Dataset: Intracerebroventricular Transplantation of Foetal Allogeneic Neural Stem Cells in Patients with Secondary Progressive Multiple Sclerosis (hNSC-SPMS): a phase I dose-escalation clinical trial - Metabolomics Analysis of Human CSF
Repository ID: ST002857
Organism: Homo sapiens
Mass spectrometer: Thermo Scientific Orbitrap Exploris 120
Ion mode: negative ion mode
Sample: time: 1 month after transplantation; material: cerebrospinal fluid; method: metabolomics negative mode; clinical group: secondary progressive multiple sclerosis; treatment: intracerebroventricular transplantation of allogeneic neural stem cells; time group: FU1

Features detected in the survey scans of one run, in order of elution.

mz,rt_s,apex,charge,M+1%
875.4930,149,1.1e5,-,-
881.0824,149,1.1e5,1,81
450.0928,149,4.3e5,1,30
467.1234,149,1.5e5,-,-
888.6237,149,1.4e5,-,-
635.0376,149,1.1e5,-,-
214.8593,149,1.0e5,-,-
126.9359,149,8.5e4,-,-
391.2887,149,7.9e4,-,-
579.3576,149,7.0e4,-,-
775.2019,149,2.4e5,1,54
463.1130,149,2.2e5,-,-
470.2612,149,1.2e5,-,-
933.1297,149,1.0e5,-,-
792.5757,150,1.6e5,1,55
269.2123,150,1.4e5,-,-
613.0758,150,1.3e5,-,-
351.0523,150,1.2e5,-,-
171.1391,150,9.7e4,-,-
649.0524,150,8.8e4,-,-
571.1114,150,8.4e4,-,-
89.0244,150,5.8e5,-,-
931.1308,150,2.6e5,-,-
271.2279,150,2.6e5,-,-
367.2153,150,2.3e5,-,-
349.0551,150,1.8e5,-,-
403.3248,150,1.4e5,-,-
71.0139,150,8.5e4,-,-
221.0667,150,6.7e4,-,-
493.0696,150,1.4e6,1,31
510.0598,150,3.1e5,1,33
487.0342,150,2.6e5,1,35
377.2904,150,2.6e5,-,-
281.2485,150,1.2e5,-,-
160.0378,150,9.4e4,-,-
560.0389,151,3.1e5,-,-
358.0128,151,2.2e5,-,-
417.3220,151,2.2e5,-,-
723.1084,151,2.0e5,-,-
377.2991,151,1.9e5,-,-
725.1053,151,1.3e5,-,-
831.5951,151,1.3e5,-,-
359.0109,151,1.1e5,-,-
711.0526,151,8.3e4,-,-
943.1844,151,8.3e4,-,-
255.0878,151,6.7e4,-,-
357.0138,151,8.0e5,-,-
259.1190,151,2.5e5,-,-
385.1459,151,1.7e5,-,-
341.2696,151,1.5e5,-,-
565.1089,151,1.3e5,-,-
574.0909,151,1.2e5,-,-
513.0874,151,8.5e4,-,-
224.8034,151,7.0e4,-,-
279.1636,151,6.8e4,-,-
555.4815,151,7.1e5,1,33
263.2016,151,5.9e5,-,-
597.0811,151,5.2e5,1,57
445.0848,151,4.8e5,1,34
579.1248,151,3.0e5,1,60
633.0576,151,2.8e5,1,57
537.1142,151,2.1e5,-,-
403.2886,151,1.8e5,-,-
575.0877,151,1.6e5,-,-
418.3439,151,1.3e5,-,-
531.3905,151,1.2e5,-,-
299.2017,151,1.2e5,-,-
171.1027,151,1.0e5,-,-
897.1531,151,9.1e4,-,-
393.2960,151,9.1e4,-,-
944.1849,151,8.7e4,-,-
946.1822,151,7.1e4,-,-
601.1093,151,6.8e4,-,-
194.9058,151,6.5e4,-,-
129.0193,151,6.5e4,-,-
645.1304,151,1.4e6,1,51
368.2656,151,2.3e5,-,-
672.1493,151,1.3e5,1,57
157.1234,151,1.0e5,-,-
403.3062,151,6.6e4,-,-
134.8947,152,1.0e6,-,-
167.0381,152,7.5e5,-,-
366.2686,152,6.5e5,-,-
343.1710,152,4.8e5,1,14
221.1215,152,3.0e5,-,-
392.3094,152,2.6e5,-,-
705.0971,152,2.0e5,1,66
352.2064,152,1.2e5,-,-
535.4129,152,1.2e5,-,-
329.2883,152,1.1e5,-,-
405.3044,152,8.7e4,-,-
869.6107,152,8.3e4,-,-
266.1513,152,8.0e4,-,-
116.9724,152,7.7e4,-,-
393.1045,152,7.7e4,-,-
117.0555,152,7.3e4,-,-
417.3406,152,5.2e5,-,-
669.1204,152,3.3e5,1,56
573.0910,152,2.9e5,-,-
536.3808,152,2.1e5,1,40
874.4906,152,1.5e5,-,-
284.2676,152,8.7e4,-,-
701.5942,152,8.6e4,-,-
450.2973,152,7.0e4,-,-
551.3627,152,6.8e4,-,-
595.1018,152,3.3e5,1,41
375.0245,152,3.1e5,-,-
509.0100,152,1.5e5,-,-
227.2017,152,8.4e4,-,-
663.1048,152,7.2e4,-,-
567.0883,152,1.5e6,1,49
575.0702,152,1.2e6,1,40
557.0595,152,1.1e6,1,40
659.0814,152,5.2e5,1,44
602.0890,152,3.3e5,-,-
662.0557,152,2.6e5,-,-
306.1966,152,2.0e5,-,-
539.0934,152,1.6e5,-,-
256.2363,152,1.3e5,-,-
646.0659,152,1.3e5,-,-
309.1743,152,1.1e5,-,-
277.1844,152,1.1e5,-,-
115.0401,152,1.0e5,-,-
444.2449,152,9.5e4,-,-
441.2628,152,9.0e4,-,-
342.1728,152,8.1e4,-,-
485.2710,152,6.5e4,-,-
367.2618,153,1.3e6,-,-
213.1860,153,1.2e6,1,11
391.3060,153,1.2e6,-,-
341.1740,153,1.1e6,-,-
391.3148,153,9.9e5,1,11
315.0579,153,5.3e5,-,-
803.1060,153,4.5e5,1,67
239.0774,153,2.8e5,-,-
543.4817,153,2.7e5,-,-
603.0891,153,2.3e5,-,-
307.1944,153,2.0e5,-,-
94.9808,153,1.8e5,-,-
353.1998,153,1.2e5,-,-
450.1153,153,1.1e5,-,-
594.3757,153,1.0e5,-,-
372.2940,153,9.1e4,-,-
378.2939,153,9.1e4,-,-
820.1378,153,7.9e4,-,-
287.9943,153,6.5e4,-,-
510.0597,153,6.4e5,-,-
487.0341,153,4.6e5,1,32
659.0272,153,2.6e5,-,-
660.0272,153,2.1e5,-,-
785.0534,153,2.0e5,-,-
787.0520,153,1.8e5,1,31
653.0847,153,1.3e5,-,-
275.0364,153,1.2e5,-,-
113.0244,153,6.9e4,-,-
649.0890,153,8.3e5,1,46
226.0072,153,3.7e5,-,-
676.1081,153,2.2e5,1,35
227.0044,153,2.2e5,-,-
786.0539,153,1.6e5,-,-
842.5916,153,9.9e4,-,-
537.0956,154,1.5e5,-,-
180.0336,154,1.5e5,-,-
553.1090,154,1.2e6,-,-
599.1143,154,6.2e5,-,-
551.1476,154,5.5e5,-,-
226.0616,154,5.4e5,-,-
341.2697,154,3.2e5,-,-
377.0036,154,2.6e5,-,-
150.0091,154,1.5e6,-,-
141.0169,154,1.3e6,-,-
227.0218,154,1.2e6,-,-
725.0870,154,1.2e6,1,70
211.0464,154,8.0e5,-,-
74.9908,154,5.4e5,-,-
301.0234,154,4.6e5,-,-
300.0259,154,4.2e5,-,-
100.9336,154,3.0e5,-,-
242.0382,154,2.8e5,-,-
91.0211,155,1.0e6,-,-
74.9900,155,5.8e5,-,-
299.0808,155,4.5e5,-,-
359.0475,155,3.7e5,-,-
99.9257,155,3.7e5,-,-
87.0088,155,3.5e5,-,-
449.2941,155,3.5e5,-,-
533.3519,155,3.4e5,1,47
236.0964,155,2.8e5,-,-
298.1563,155,1.9e5,-,-
163.0401,155,1.7e5,-,-
426.1868,155,1.6e5,-,-
311.1687,155,1.1e6,-,-
443.2421,155,7.4e5,-,-
126.9050,155,6.7e5,-,-
593.3731,155,2.8e5,-,-
326.1877,155,2.6e5,-,-
213.1861,155,1.3e6,-,-
159.9393,155,8.2e5,-,-
595.1019,155,6.6e5,1,32
519.3906,155,5.9e5,-,-
543.4814,155,5.7e5,-,-
445.2392,155,3.7e5,-,-
953.1225,155,3.6e5,-,-
465.3073,155,2.8e5,-,-
676.1076,155,6.9e5,-,-
136.8917,155,6.0e5,-,-
896.1845,155,5.5e5,1,84
297.2436,155,5.0e5,-,-
587.3395,155,3.0e5,-,-
536.3809,155,2.7e5,-,-
617.4818,155,1.8e5,-,-
535.4033,155,1.4e5,-,-
403.3248,155,1.3e5,-,-
367.2618,156,1.1e6,-,-
473.3848,156,3.1e5,1,35
160.9375,156,1.9e5,-,-
945.1823,156,1.5e5,-,-
902.5217,156,1.3e5,-,-
955.1216,156,1.2e5,-,-
309.1743,156,1.1e5,-,-
403.2886,156,9.7e4,-,-
135.8948,156,1.5e5,-,-
115.0037,156,1.5e5,-,-
957.1516,156,1.3e5,-,-
411.1695,156,1.2e5,-,-
701.5941,156,1.0e5,-,-
594.3758,156,8.0e4,-,-
803.5632,156,1.9e5,-,-
669.1749,156,1.9e5,1,69
349.0551,156,1.6e5,-,-
722.1470,156,1.5e5,-,-
307.1944,156,1.4e5,-,-
357.0503,156,1.3e5,-,-
723.1464,156,1.2e5,-,-
876.5048,156,1.0e5,-,-
171.1391,156,9.0e4,-,-
306.1964,156,8.2e4,-,-
513.0876,157,1.4e6,1,26
537.1320,157,7.8e5,1,32
387.0608,157,5.3e5,-,-
519.1036,157,4.5e5,1,40
477.1111,157,3.8e5,-,-
540.1065,157,2.6e5,-,-
645.1303,157,2.4e5,1,64
655.1589,157,1.5e5,-,-
306.2010,157,1.4e5,-,-
656.4248,157,1.2e5,-,-
557.0592,157,1.0e5,-,-
709.0555,157,1.0e5,-,-
391.3149,157,9.0e5,-,-
600.1100,157,3.8e5,1,39
674.1285,157,2.9e5,-,-
675.1288,157,2.4e5,1,58
316.0747,157,1.2e5,-,-
787.0508,157,1.1e5,-,-
669.1202,157,9.2e4,-,-
372.0646,157,1.3e6,-,-
391.3060,157,1.1e6,-,-
373.0626,157,1.1e6,-,-
389.0765,157,1.0e6,1,26
357.0138,157,9.1e5,1,19
391.0194,157,7.1e5,1,24
616.1047,157,6.2e5,1,49
553.1090,157,5.4e5,1,40
298.0463,157,4.8e5,-,-
167.0201,157,3.8e5,-,-
315.0578,157,3.2e5,-,-
507.0853,157,2.4e5,-,-
425.0708,157,2.2e5,-,-
525.0769,157,1.8e5,-,-
671.0449,157,1.7e5,1,45
377.0038,157,1.5e5,-,-
508.0853,157,1.3e5,-,-
467.0528,157,1.3e5,-,-
609.1534,157,1.0e5,-,-
142.0203,157,9.6e4,-,-
723.1079,157,9.0e4,-,-
469.2830,157,9.0e4,-,-
535.4129,157,8.9e4,-,-
493.0693,157,8.8e4,-,-
160.9434,157,8.3e4,-,-
785.0538,157,7.5e4,-,-
449.0436,157,5.3e5,1,41
417.3406,157,4.6e5,-,-
277.2173,157,1.8e5,-,-
535.0986,157,1.3e5,-,-
318.9799,157,9.0e4,-,-
418.3256,157,7.7e4,-,-
168.9894,157,7.3e4,-,-
227.0149,157,6.7e4,-,-
595.1017,158,4.4e5,-,-
676.1077,158,3.8e5,1,41
593.0796,158,2.9e5,1,22
581.1039,158,2.5e5,1,36
372.2940,158,1.5e5,-,-
451.0228,158,7.6e4,-,-
649.0891,158,1.4e6,1,49
725.0871,158,1.1e6,1,66
327.2330,158,3.2e5,-,-
467.1233,158,2.2e5,1,28
509.0645,158,1.5e5,-,-
93.0207,158,1.3e5,-,-
946.1828,158,6.7e4,-,-
695.3120,158,1.0e6,1,33
681.2964,158,2.9e5,-,-
613.0758,158,2.5e5,-,-
649.0526,158,2.5e5,-,-
671.2682,158,2.1e5,-,-
730.0853,158,1.1e5,-,-
615.0733,158,8.9e4,-,-
579.3574,158,6.7e4,-,-
896.1546,158,5.2e5,-,-
930.1333,158,3.6e5,-,-
600.1098,158,2.9e5,-,-
932.1308,158,2.9e5,-,-
805.1050,158,2.8e5,1,45
392.3094,158,2.5e5,-,-
537.1142,158,1.8e5,-,-
597.0995,158,1.4e5,-,-
171.1027,158,1.4e5,-,-
392.3171,158,1.3e5,-,-
651.0502,158,1.2e5,1,52
947.1421,158,6.5e4,1,67
647.1098,159,1.3e6,1,47
819.1370,159,1.8e5,1,81
125.9003,159,1.8e5,-,-
786.1091,159,1.2e5,-,-
926.5234,159,7.3e4,-,-
955.1753,159,7.2e4,-,-
835.1688,159,6.5e4,-,-
674.1285,159,3.7e5,1,55
657.1384,159,3.3e5,1,50
315.0578,159,3.3e5,-,-
611.1327,159,9.0e4,-,-
893.1561,159,1.4e6,1,87
537.1321,159,9.1e5,1,23
804.1068,159,3.2e5,-,-
933.1290,159,2.0e5,-,-
114.9493,159,1.7e5,-,-
523.1166,159,1.5e5,-,-
834.1711,159,7.9e4,-,-
811.1314,159,7.0e4,-,-
725.0871,160,1.0e6,1,65
861.0745,160,6.6e5,1,70
513.0877,160,5.0e5,1,25
929.1325,160,4.5e5,-,-
931.1307,160,3.8e5,-,-
752.1060,160,2.4e5,1,36
351.2307,160,1.4e5,-,-
956.1505,160,1.4e5,-,-
147.9588,160,1.2e5,-,-
898.1530,160,1.2e5,1,57
65.0145,160,5.3e5,-,-
477.1111,160,2.5e5,-,-
110.9758,160,9.4e4,-,-
788.1429,160,7.9e4,-,-
810.1317,160,1.9e5,-,-
248.5816,160,1.3e5,-,-
194.9058,160,9.0e4,-,-
173.0455,160,6.9e4,-,-
734.0954,161,1.3e6,1,59
281.0703,161,5.1e5,-,-
790.0356,161,2.8e5,-,-
165.0193,161,2.6e5,-,-
820.5626,161,2.0e5,1,48
655.0687,161,1.8e5,-,-
713.0703,161,1.3e5,-,-
585.3644,161,1.3e5,-,-
281.2486,161,1.1e5,-,-
179.0350,161,9.4e4,-,-
279.1636,161,8.1e4,-,-
347.0758,161,1.4e6,-,-
623.2058,161,1.3e6,1,54
155.0018,161,1.3e6,-,-
816.5762,161,1.2e6,1,59
239.0776,161,9.6e5,-,-
227.2016,161,9.3e5,-,-
89.0244,161,7.9e5,-,-
844.6073,161,7.7e5,1,46
374.1166,161,7.5e5,1,30
358.1038,161,7.4e5,1,19
349.0728,161,7.3e5,1,15
315.0930,161,5.5e5,-,-
127.0013,161,5.0e5,-,-
283.2643,161,4.8e5,-,-
521.1371,161,4.5e5,1,44
375.1139,161,4.5e5,-,-
593.1769,161,4.3e5,1,49
792.5316,161,3.5e5,1,57
868.6071,161,3.2e5,1,65
659.0269,161,3.0e5,-,-
128.0354,161,2.6e5,-,-
830.5919,161,2.5e5,-,-
348.0748,161,2.5e5,-,-
660.0273,161,2.4e5,1,43
103.0401,161,2.4e5,-,-
88.0040,161,2.3e5,-,-
792.5755,161,2.3e5,1,54
749.1333,161,2.0e5,-,-
842.5914,161,2.0e5,1,50
